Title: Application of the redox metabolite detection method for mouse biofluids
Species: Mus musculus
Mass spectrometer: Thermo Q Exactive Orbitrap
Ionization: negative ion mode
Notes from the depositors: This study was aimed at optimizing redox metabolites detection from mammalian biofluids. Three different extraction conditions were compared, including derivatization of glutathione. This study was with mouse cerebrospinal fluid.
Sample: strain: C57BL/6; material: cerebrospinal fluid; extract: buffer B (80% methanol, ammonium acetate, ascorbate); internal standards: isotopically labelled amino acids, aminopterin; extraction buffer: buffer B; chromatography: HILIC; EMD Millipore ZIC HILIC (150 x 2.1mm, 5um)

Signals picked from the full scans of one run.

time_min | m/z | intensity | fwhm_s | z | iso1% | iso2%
0.06 | 162.031 | 4.6e4 | 15 | - | - | -
0.08 | 257.982 | 4.9e4 | 3 | - | - | -
0.08 | 494.890 | 2.4e4 | 3 | - | - | -
0.08 | 93.009 | 9.3e4 | 39 | - | - | -
0.08 | 221.182 | 3.2e4 | 5 | - | - | -
0.08 | 202.062 | 1.9e4 | 9 | - | - | -
0.11 | 293.143 | 1.7e4 | 12 | - | - | -
0.16 | 170.082 | 2.0e4 | 14 | - | - | -
0.16 | 96.970 | 1.9e4 | 35 | - | - | -
0.16 | 113.097 | 1.8e4 | 11 | - | - | -
0.21 | 257.981 | 4.3e4 | 3 | - | - | -
0.21 | 152.046 | 2.5e4 | 11 | - | - | -
0.21 | 154.051 | 2.3e4 | 15 | - | - | -
0.21 | 130.993 | 2.3e4 | 32 | - | - | -
0.21 | 134.895 | 2.3e4 | 6 | - | - | -
0.21 | 151.076 | 2.2e4 | 38 | - | - | -
0.21 | 179.046 | 2.1e4 | 8 | - | - | -
0.21 | 180.078 | 2.0e4 | 11 | - | - | -
0.21 | 343.873 | 1.9e4 | 12 | - | - | -
0.21 | 292.192 | 1.8e4 | 8 | - | - | -
0.23 | 162.067 | 2.3e4 | 17 | - | - | -
0.23 | 95.025 | 2.2e4 | 11 | - | - | -
0.23 | 136.974 | 2.1e4 | 24 | - | - | -
0.23 | 233.191 | 2.1e4 | 3 | - | - | -
0.23 | 221.155 | 1.8e4 | 14 | - | - | -
0.23 | 223.077 | 1.8e4 | 9 | - | - | -
0.23 | 313.079 | 1.8e4 | 8 | - | - | -
0.26 | 180.034 | 2.3e4 | 8 | - | - | -
0.31 | 191.108 | 2.0e4 | 15 | - | - | -
0.33 | 108.020 | 4.6e4 | 30 | - | - | -
0.33 | 135.020 | 3.6e4 | 27 | - | - | -
0.33 | 158.036 | 2.6e4 | 11 | - | - | -
0.33 | 166.062 | 2.4e4 | 11 | - | - | -
0.33 | 397.227 | 2.2e4 | 5 | - | - | -
0.33 | 153.992 | 2.1e4 | 27 | - | - | -
0.33 | 166.015 | 2.1e4 | 9 | - | - | -
0.33 | 197.155 | 2.0e4 | 6 | - | - | -
0.33 | 144.020 | 1.7e4 | 6 | - | - | -
0.33 | 426.861 | 1.7e4 | 6 | - | - | -
0.36 | 294.135 | 2.4e4 | 6 | - | - | -
0.36 | 165.067 | 1.9e4 | 9 | - | - | -
0.36 | 123.009 | 1.7e4 | 11 | - | - | -
0.38 | 134.047 | 3.7e4 | 27 | - | - | -
0.38 | 201.113 | 1.9e4 | 33 | - | - | -
0.41 | 120.057 | 2.8e4 | 15 | - | - | -
0.41 | 139.051 | 2.3e4 | 14 | - | - | -
0.43 | 90.010 | 4.1e4 | 23 | - | - | -
0.43 | 321.211 | 2.4e4 | 6 | - | - | -
0.43 | 381.232 | 2.2e4 | 5 | - | - | -
0.43 | 112.999 | 2.1e4 | 59 | - | - | -
0.43 | 94.005 | 2.0e4 | 12 | - | - | -
0.43 | 262.153 | 2.0e4 | 21 | - | - | -
0.43 | 185.046 | 1.9e4 | 6 | - | - | -
0.43 | 173.118 | 1.8e4 | 39 | - | - | -
0.43 | 159.103 | 1.8e4 | 12 | - | - | -
0.43 | 139.015 | 1.7e4 | 15 | - | - | -
0.43 | 188.047 | 1.7e4 | 8 | - | - | -
0.46 | 154.943 | 3.1e4 | 11 | - | - | -
0.46 | 155.046 | 3.0e4 | 26 | - | - | -
0.46 | 157.051 | 2.7e4 | 6 | - | - | -
0.46 | 197.958 | 2.5e4 | 27 | - | - | -
0.46 | 148.052 | 2.2e4 | 26 | - | - | -
0.46 | 236.979 | 2.1e4 | 9 | - | - | -
0.46 | 194.057 | 2.1e4 | 9 | - | - | -
0.46 | 160.052 | 2.0e4 | 8 | - | - | -
0.46 | 275.169 | 2.0e4 | 9 | - | - | -
0.46 | 203.057 | 1.7e4 | 12 | - | - | -
0.46 | 111.056 | 1.7e4 | 11 | - | - | -
0.48 | 133.041 | 2.4e4 | 24 | - | - | -
0.48 | 112.004 | 2.3e4 | 11 | - | - | -
0.51 | 251.202 | 1.7e4 | 18 | - | - | -
0.53 | 232.925 | 2.5e4 | 9 | - | - | -
0.53 | 125.061 | 2.1e4 | 14 | - | - | -
0.56 | 134.047 | 2.5e4 | 6 | - | - | -
0.56 | 173.046 | 1.7e4 | 9 | - | - | -
0.58 | 131.037 | 7.1e4 | 20 | - | - | -
0.58 | 152.047 | 2.3e4 | 20 | - | - | -
0.61 | 114.936 | 1.0e5 | 24 | - | - | -
0.61 | 141.056 | 1.9e4 | 12 | - | - | -
0.61 | 201.077 | 1.8e4 | 17 | - | - | -
0.63 | 93.019 | 3.3e4 | 11 | - | - | -
0.63 | 175.062 | 1.8e4 | 9 | - | - | -
0.66 | 187.062 | 2.3e4 | 20 | - | - | -
0.66 | 130.051 | 1.9e4 | 27 | - | - | -
0.66 | 251.165 | 1.7e4 | 4 | - | - | -
0.66 | 94.030 | 1.7e4 | 9 | - | - | -
0.68 | 123.045 | 1.9e4 | 8 | - | - | -
0.68 | 166.044 | 1.7e4 | 9 | - | - | -
0.70 | 283.256 | 2.4e4 | 45 | - | - | -
0.71 | 144.975 | 2.2e4 | 21 | - | - | -
0.71 | 265.164 | 2.0e4 | 12 | - | - | -
0.71 | 314.887 | 1.7e4 | 5 | - | - | -
0.73 | 180.034 | 2.5e4 | 33 | - | - | -
0.73 | 319.900 | 2.2e4 | 21 | - | - | -
0.73 | 213.150 | 2.0e4 | 17 | - | - | -
0.73 | 192.103 | 1.9e4 | 9 | - | - | -
0.73 | 103.999 | 1.9e4 | 12 | - | - | -
0.76 | 103.004 | 1.9e4 | 20 | - | - | -
0.78 | 134.047 | 3.6e4 | 18 | - | - | -
0.78 | 142.051 | 2.2e4 | 8 | - | - | -
0.81 | 114.936 | 7.7e4 | 14 | - | - | -
0.81 | 146.966 | 2.1e4 | 11 | - | - | -
0.81 | 295.228 | 1.8e4 | 5 | - | - | -
0.81 | 162.982 | 1.8e4 | 8 | - | - | -
0.81 | 150.067 | 1.8e4 | 17 | - | - | -
0.81 | 221.118 | 1.7e4 | 16 | - | - | -
0.83 | 125.024 | 1.8e4 | 18 | - | - | -
0.83 | 94.030 | 1.7e4 | 20 | - | - | -
0.86 | 93.019 | 3.9e4 | 11 | - | - | -
0.86 | 341.115 | 2.0e4 | 15 | - | - | -
0.89 | 77.970 | 1.9e4 | 6 | - | - | -
0.89 | 149.061 | 1.9e4 | 8 | - | - | -
0.89 | 95.025 | 1.8e4 | 6 | - | - | -
0.89 | 167.058 | 1.7e4 | 12 | - | - | -
0.91 | 131.037 | 5.6e4 | 8 | - | - | -
0.91 | 133.066 | 2.3e4 | 29 | - | - | -
0.91 | 164.047 | 1.8e4 | 14 | - | - | -
0.91 | 163.077 | 1.7e4 | 20 | - | - | -
0.91 | 72.993 | 1.7e4 | 15 | - | - | -
0.94 | 105.936 | 2.8e4 | 51 | - | - | -
0.94 | 197.958 | 2.3e4 | 23 | - | - | -
0.94 | 112.004 | 1.8e4 | 23 | - | - | -
0.94 | 97.041 | 1.8e4 | 9 | - | - | -
0.96 | 180.989 | 2.9e4 | 26 | - | - | -
0.96 | 194.082 | 2.9e4 | 51 | - | - | -
0.96 | 211.134 | 2.2e4 | 32 | - | - | -
0.96 | 165.031 | 2.1e4 | 51 | - | - | -
0.96 | 139.015 | 1.8e4 | 18 | - | - | -
0.96 | 166.015 | 1.7e4 | 8 | - | - | -
0.99 | 220.936 | 5.0e4 | 6 | - | - | -
0.99 | 224.083 | 4.0e4 | 11 | - | - | -
0.99 | 134.047 | 2.9e4 | 8 | - | - | -
0.99 | 213.143 | 1.8e4 | 26 | - | - | -
0.99 | 94.005 | 1.8e4 | 9 | - | - | -
1.01 | 244.985 | 3.6e4 | 18 | - | - | -
1.01 | 86.025 | 2.5e4 | 33 | - | - | -
1.01 | 140.035 | 2.2e4 | 26 | - | - | -
1.01 | 173.957 | 1.9e4 | 6 | - | - | -
1.04 | 173.082 | 2.8e4 | 14 | - | - | -
1.04 | 156.943 | 1.9e4 | 8 | - | - | -
1.06 | 221.155 | 1.7e4 | 12 | - | - | -
1.09 | 105.056 | 1.9e4 | 21 | - | - | -
1.09 | 321.895 | 1.8e4 | 24 | - | - | -
1.09 | 136.943 | 1.8e4 | 23 | - | - | -
1.11 | 131.036 | 6.4e4 | 6 | - | - | -
1.11 | 93.019 | 3.4e4 | 12 | - | - | -
1.11 | 161.046 | 3.1e4 | 21 | - | - | -
1.11 | 275.013 | 2.5e4 | 6 | - | - | -
1.11 | 146.036 | 2.4e4 | 20 | - | - | -
1.14 | 282.911 | 2.8e4 | 8 | - | - | -
1.14 | 153.031 | 2.4e4 | 11 | - | - | -
1.16 | 114.936 | 4.7e4 | 6 | - | - | -
1.16 | 131.036 | 3.7e4 | 6 | - | - | -
1.16 | 310.878 | 2.5e4 | 14 | - | - | -
1.16 | 127.040 | 2.2e4 | 35 | - | - | -
1.16 | 201.113 | 2.1e4 | 24 | - | - | -
1.18 | 395.390 | 1.7e4 | 41 | - | - | -
1.19 | 93.019 | 3.3e4 | 17 | - | - | -
1.19 | 134.047 | 2.9e4 | 11 | - | - | -
1.19 | 121.004 | 1.8e4 | 11 | - | - | -
1.21 | 297.917 | 2.5e4 | 6 | - | - | -
1.21 | 212.075 | 1.9e4 | 14 | - | - | -
1.21 | 192.103 | 1.7e4 | 9 | - | - | -
1.24 | 238.128 | 2.8e4 | 5 | - | - | -
1.24 | 144.975 | 2.1e4 | 39 | - | - | -
1.24 | 165.997 | 2.1e4 | 8 | - | - | -
1.24 | 295.264 | 1.9e4 | 11 | - | - | -
1.24 | 139.015 | 1.9e4 | 9 | - | - | -
1.24 | 155.046 | 1.8e4 | 18 | - | - | -
1.24 | 94.005 | 1.7e4 | 11 | - | - | -
1.24 | 121.052 | 1.7e4 | 6 | - | - | -
1.24 | 400.868 | 1.7e4 | 16 | - | - | -
1.26 | 220.147 | 3.5e4 | 9 | - | - | -
1.26 | 159.067 | 2.7e4 | 57 | - | - | -
1.26 | 145.014 | 2.7e4 | 27 | - | - | -
1.26 | 166.015 | 2.1e4 | 6 | - | - | -
1.26 | 166.023 | 2.0e4 | 41 | - | - | -
1.29 | 236.105 | 2.1e4 | 9 | - | - | -
1.29 | 297.280 | 2.0e4 | 5 | - | - | -
1.29 | 213.015 | 1.9e4 | 27 | - | - | -
1.31 | 321.174 | 1.8e4 | 15 | - | - | -
1.31 | 280.207 | 1.8e4 | 6 | - | - | -
1.34 | 170.082 | 2.9e4 | 8 | - | - | -
1.34 | 267.144 | 2.5e4 | 6 | - | - | -
1.34 | 151.077 | 2.1e4 | 32 | - | - | -
1.34 | 213.150 | 2.1e4 | 18 | - | - | -
1.34 | 221.155 | 1.8e4 | 24 | - | - | -
1.34 | 235.134 | 1.7e4 | 5 | - | - | -
1.36 | 134.047 | 3.1e4 | 11 | - | - | -
1.36 | 123.009 | 2.2e4 | 9 | - | - | -
1.36 | 130.993 | 1.9e4 | 32 | - | - | -
1.36 | 125.024 | 1.9e4 | 15 | - | - | -
1.36 | 327.190 | 1.8e4 | 3 | - | - | -
1.36 | 72.993 | 1.8e4 | 8 | - | - | -
1.36 | 136.943 | 1.8e4 | 12 | - | - | -
1.39 | 156.943 | 2.1e4 | 12 | - | - | -
1.39 | 130.096 | 1.9e4 | 6 | - | - | -
1.41 | 96.970 | 2.4e4 | 11 | - | - | -
1.41 | 133.066 | 2.2e4 | 24 | - | - | -
1.41 | 167.038 | 1.9e4 | 12 | - | - | -
1.41 | 297.917 | 1.8e4 | 11 | - | - | -
1.41 | 201.077 | 1.8e4 | 6 | - | - | -
1.46 | 173.118 | 1.8e4 | 9 | - | - | -
1.46 | 94.030 | 1.8e4 | 23 | - | - | -
1.49 | 131.036 | 4.3e4 | 8 | - | - | -
1.49 | 134.047 | 2.9e4 | 8 | - | - | -
1.49 | 146.036 | 2.6e4 | 8 | - | - | -
1.49 | 426.860 | 2.5e4 | 5 | - | - | -
1.49 | 223.077 | 2.1e4 | 9 | - | - | -
1.49 | 86.025 | 2.0e4 | 20 | - | - | -
1.49 | 381.232 | 2.0e4 | 6 | - | - | -
1.49 | 165.997 | 2.0e4 | 6 | - | - | -
1.49 | 400.868 | 1.9e4 | 11 | - | - | -
1.49 | 108.046 | 1.7e4 | 41 | - | - | -
1.51 | 149.995 | 3.9e4 | 18 | - | - | -
1.51 | 257.981 | 2.9e4 | 5 | - | - | -
1.51 | 180.989 | 2.1e4 | 15 | - | - | -
1.51 | 143.035 | 2.1e4 | 32 | - | - | -
1.51 | 173.958 | 1.8e4 | 17 | - | - | -
1.54 | 93.019 | 3.1e4 | 12 | - | - | -
1.54 | 182.964 | 2.3e4 | 86 | - | - | -
1.54 | 176.047 | 1.8e4 | 8 | - | - | -
1.54 | 102.064 | 1.7e4 | 18 | - | - | -
1.54 | 141.938 | 1.7e4 | 20 | - | - | -
1.56 | 96.977 | 1.0e5 | 38 | - | - | -
1.56 | 194.940 | 3.0e4 | 17 | - | - | -
1.56 | 140.035 | 2.2e4 | 23 | - | - | -
1.59 | 159.103 | 2.3e4 | 38 | - | - | -
1.61 | 360.888 | 3.7e4 | 66 | - | - | -
1.61 | 153.031 | 2.5e4 | 23 | - | - | -
1.61 | 173.118 | 2.2e4 | 12 | - | - | -
1.61 | 125.024 | 2.1e4 | 12 | - | - | -
1.61 | 206.163 | 2.1e4 | 9 | - | - | -
1.61 | 125.097 | 1.8e4 | 12 | - | - | -
1.61 | 166.051 | 1.7e4 | 6 | - | - | -
1.64 | 151.076 | 2.4e4 | 18 | - | - | -
1.64 | 187.061 | 2.0e4 | 21 | - | - | -
1.66 | 394.965 | 1.0e5 | 3 | - | - | -
1.66 | 125.900 | 2.1e4 | 6 | - | - | -
1.66 | 146.047 | 1.9e4 | 12 | - | - | -
1.66 | 170.082 | 1.8e4 | 27 | - | - | -
1.69 | 118.005 | 3.6e4 | 54 | - | - | -
1.69 | 133.066 | 2.2e4 | 30 | - | - | -
1.69 | 133.945 | 2.0e4 | 9 | - | - | -
1.69 | 105.056 | 2.0e4 | 41 | - | - | -
1.69 | 197.958 | 1.9e4 | 41 | - | - | -
1.69 | 153.992 | 1.8e4 | 36 | - | - | -
1.69 | 197.097 | 1.7e4 | 9 | - | - | -
1.72 | 149.061 | 2.1e4 | 12 | - | - | -
1.72 | 315.291 | 2.0e4 | 5 | - | - | -
1.74 | 334.896 | 3.4e4 | 6 | - | - | -
1.74 | 163.077 | 2.4e4 | 39 | - | - | -
1.74 | 233.191 | 2.0e4 | 15 | - | - | -
1.77 | 244.906 | 4.0e4 | 32 | - | - | -
1.77 | 131.071 | 2.8e4 | 57 | - | - | -
1.77 | 213.015 | 2.0e4 | 33 | - | - | -
1.77 | 105.989 | 1.8e4 | 9 | - | - | -
1.79 | 394.965 | 8.7e4 | 3 | - | - | -
1.79 | 131.036 | 4.2e4 | 14 | - | - | -
1.79 | 154.943 | 2.7e4 | 8 | - | - | -
1.79 | 221.082 | 1.8e4 | 5 | - | - | -
1.79 | 145.087 | 1.8e4 | 41 | - | - | -
1.79 | 341.206 | 1.8e4 | 5 | - | - | -
1.82 | 435.958 | 5.5e4 | 8 | - | - | -
1.82 | 167.038 | 2.5e4 | 14 | - | - | -
1.82 | 180.989 | 2.4e4 | 44 | - | - | -
1.84 | 266.151 | 6.1e4 | 18 | - | - | -
1.84 | 166.958 | 2.1e4 | 11 | - | - | -
1.84 | 227.129 | 1.8e4 | 24 | - | - | -
1.87 | 313.079 | 4.3e4 | 21 | - | - | -
1.87 | 128.997 | 2.7e4 | 95 | - | - | -
1.87 | 293.143 | 2.6e4 | 9 | - | - | -
1.87 | 252.073 | 2.5e4 | 17 | - | - | -
1.87 | 295.265 | 1.9e4 | 11 | - | - | -
1.87 | 112.988 | 1.9e4 | 14 | - | - | -
1.87 | 116.035 | 1.8e4 | 18 | - | - | -
1.87 | 197.155 | 1.7e4 | 8 | - | - | -
1.89 | 269.122 | 2.3e4 | 7 | - | - | -
1.89 | 280.953 | 4.0e4 | 6 | - | - | -
1.89 | 279.127 | 3.8e4 | 6 | - | - | -
1.89 | 131.036 | 2.9e4 | 11 | - | - | -
1.89 | 295.138 | 2.6e4 | 11 | - | - | -
1.89 | 255.106 | 2.2e4 | 5 | - | - | -
1.89 | 325.148 | 1.8e4 | 6 | - | - | -
1.92 | 394.966 | 8.6e4 | 3 | - | - | -
1.92 | 437.241 | 3.7e4 | 8 | - | - | -
1.92 | 220.147 | 3.6e4 | 9 | - | - | -
1.92 | 251.096 | 2.5e4 | 10 | - | - | -
1.94 | 236.096 | 7.6e4 | 9 | - | - | -
1.94 | 298.979 | 5.4e4 | 6 | - | - | -
1.94 | 281.143 | 3.6e4 | 6 | - | - | -
1.94 | 280.903 | 3.6e4 | 47 | - | - | -
1.94 | 225.025 | 1.8e4 | 9 | - | - | -
1.94 | 113.036 | 1.7e4 | 11 | - | - | -
1.94 | 173.958 | 1.7e4 | 9 | - | - | -
1.97 | 394.966 | 6.7e4 | 3 | - | - | -
1.97 | 93.019 | 3.2e4 | 6 | - | - | -
1.97 | 257.925 | 2.5e4 | 3 | - | - | -
1.97 | 123.045 | 2.4e4 | 8 | - | - | -
1.97 | 221.182 | 2.3e4 | 5 | - | - | -
1.97 | 151.077 | 2.0e4 | 11 | - | - | -
1.97 | 312.036 | 2.0e4 | 9 | - | - | -
1.97 | 277.217 | 1.9e4 | 3 | - | - | -
1.99 | 134.047 | 3.7e4 | 24 | - | - | -
1.99 | 125.097 | 2.9e4 | 44 | - | - | -
1.99 | 267.160 | 2.9e4 | 9 | - | - | -
1.99 | 125.061 | 2.1e4 | 41 | - | - | -
1.99 | 139.077 | 2.1e4 | 20 | - | - | -
1.99 | 156.943 | 1.8e4 | 6 | - | - | -
1.99 | 206.163 | 1.7e4 | 14 | - | - | -
2.02 | 194.940 | 3.5e4 | 14 | - | - | -
2.02 | 116.035 | 2.5e4 | 18 | - | - | -
2.02 | 164.061 | 2.3e4 | 6 | - | - | -
2.02 | 240.059 | 2.2e4 | 21 | - | - | -
2.02 | 136.974 | 2.1e4 | 11 | - | - | -
2.02 | 397.227 | 2.0e4 | 15 | - | - | -
2.02 | 219.940 | 1.9e4 | 14 | - | - | -
2.04 | 257.030 | 9.7e4 | 6 | - | - | -
2.04 | 394.966 | 8.5e4 | 6 | 1 | 20 | -
2.04 | 230.997 | 7.2e4 | 9 | - | - | -
2.04 | 93.019 | 3.7e4 | 6 | - | - | -
2.04 | 337.206 | 3.5e4 | 3 | - | - | -
2.04 | 269.139 | 3.1e4 | 9 | - | - | -
2.04 | 238.128 | 3.1e4 | 12 | - | - | -
2.04 | 211.134 | 2.7e4 | 60 | - | - | -
2.04 | 253.144 | 2.6e4 | 6 | - | - | -
2.04 | 323.052 | 2.4e4 | 5 | - | - | -
2.04 | 381.232 | 2.2e4 | 5 | - | - | -
2.04 | 333.047 | 2.2e4 | 3 | - | - | -
2.04 | 307.264 | 1.9e4 | 18 | - | - | -
2.04 | 224.028 | 1.8e4 | 17 | - | - | -
2.04 | 242.031 | 1.8e4 | 9 | - | - | -
2.04 | 227.165 | 1.7e4 | 7 | - | - | -
2.04 | 169.016 | 1.7e4 | 11 | - | - | -
2.06 | 254.031 | 4.0e4 | 8 | - | - | -
2.07 | 331.031 | 7.0e4 | 9 | - | - | -
2.07 | 112.999 | 2.4e4 | 15 | - | - | -
2.07 | 105.056 | 2.4e4 | 11 | - | - | -
2.07 | 105.989 | 2.0e4 | 18 | - | - | -
2.07 | 183.139 | 2.0e4 | 14 | - | - | -
2.07 | 223.077 | 1.9e4 | 18 | - | - | -
2.07 | 225.150 | 1.8e4 | 12 | - | - | -
2.09 | 232.925 | 3.8e4 | 11 | - | - | -
2.09 | 213.150 | 2.5e4 | 36 | - | - | -
2.09 | 166.958 | 2.1e4 | 6 | - | - | -
2.09 | 317.052 | 1.9e4 | 15 | - | - | -
2.09 | 212.075 | 1.9e4 | 9 | - | - | -
2.09 | 96.970 | 1.9e4 | 32 | - | - | -
2.12 | 171.147 | 4.7e4 | 6 | - | - | -
2.12 | 295.058 | 2.5e4 | 9 | - | - | -
2.14 | 313.057 | 1.1e5 | 7 | 1 | 18 | -
2.14 | 394.966 | 1.0e5 | 3 | - | - | -
2.14 | 166.041 | 1.0e5 | 12 | - | - | -
2.14 | 149.010 | 9.1e4 | 14 | - | - | -
2.14 | 146.966 | 5.1e4 | 36 | - | - | -
2.14 | 134.047 | 3.9e4 | 6 | - | - | -
2.14 | 273.025 | 3.5e4 | 11 | - | - | -
2.14 | 201.113 | 3.1e4 | 45 | - | - | -
2.14 | 157.051 | 2.6e4 | 12 | - | - | -
2.14 | 223.134 | 2.3e4 | 5 | - | - | -
2.14 | 213.016 | 2.3e4 | 24 | - | - | -
2.14 | 203.057 | 2.1e4 | 11 | - | - | -
2.14 | 149.061 | 1.9e4 | 20 | - | - | -
2.14 | 275.169 | 1.8e4 | 14 | - | - | -
2.14 | 290.902 | 1.7e4 | 8 | - | - | -
2.14 | 153.992 | 1.7e4 | 18 | - | - | -
2.16 | 285.025 | 1.1e5 | 8 | 1 | 15 | -
2.17 | 200.057 | 3.5e4 | 9 | - | - | -
2.17 | 186.041 | 2.3e4 | 9 | - | - | -
2.19 | 227.020 | 2.7e4 | 11 | - | - | -
2.19 | 148.953 | 2.3e4 | 8 | - | - | -
2.19 | 141.056 | 2.1e4 | 20 | - | - | -
2.19 | 221.155 | 2.0e4 | 9 | - | - | -
2.22 | 270.062 | 7.6e4 | 9 | 1 | 22 | -
2.22 | 238.036 | 5.4e4 | 9 | - | - | -
2.22 | 194.082 | 2.8e4 | 15 | - | - | -
2.22 | 221.082 | 2.7e4 | 16 | - | - | -
2.22 | 341.115 | 2.1e4 | 8 | - | - | -
2.22 | 292.192 | 2.0e4 | 10 | - | - | -
2.22 | 267.144 | 1.9e4 | 11 | - | - | -
2.22 | 295.264 | 1.8e4 | 15 | - | - | -
2.22 | 464.991 | 1.7e4 | 6 | - | - | -
2.22 | 346.078 | 1.7e4 | 6 | - | - | -
2.24 | 93.019 | 3.1e4 | 14 | - | - | -
2.24 | 490.411 | 3.1e4 | 14 | - | - | -
2.24 | 226.181 | 3.1e4 | 8 | - | - | -
2.24 | 155.072 | 3.1e4 | 26 | - | - | -
2.24 | 283.256 | 2.8e4 | 9 | - | - | -
2.24 | 191.108 | 2.6e4 | 75 | - | - | -
2.24 | 94.005 | 2.3e4 | 20 | - | - | -
2.24 | 94.978 | 2.0e4 | 6 | - | - | -
2.24 | 113.097 | 1.8e4 | 11 | - | - | -
2.27 | 89.043 | 5.7e4 | 14 | - | - | -
2.27 | 299.077 | 4.8e4 | 8 | - | - | -
2.27 | 131.036 | 2.4e4 | 12 | - | - | -
2.27 | 90.010 | 2.3e4 | 27 | - | - | -
2.27 | 283.046 | 2.0e4 | 10 | - | - | -
2.27 | 284.041 | 1.9e4 | 12 | - | - | -
2.27 | 224.931 | 1.8e4 | 5 | - | - | -
2.27 | 96.970 | 1.8e4 | 8 | - | - | -
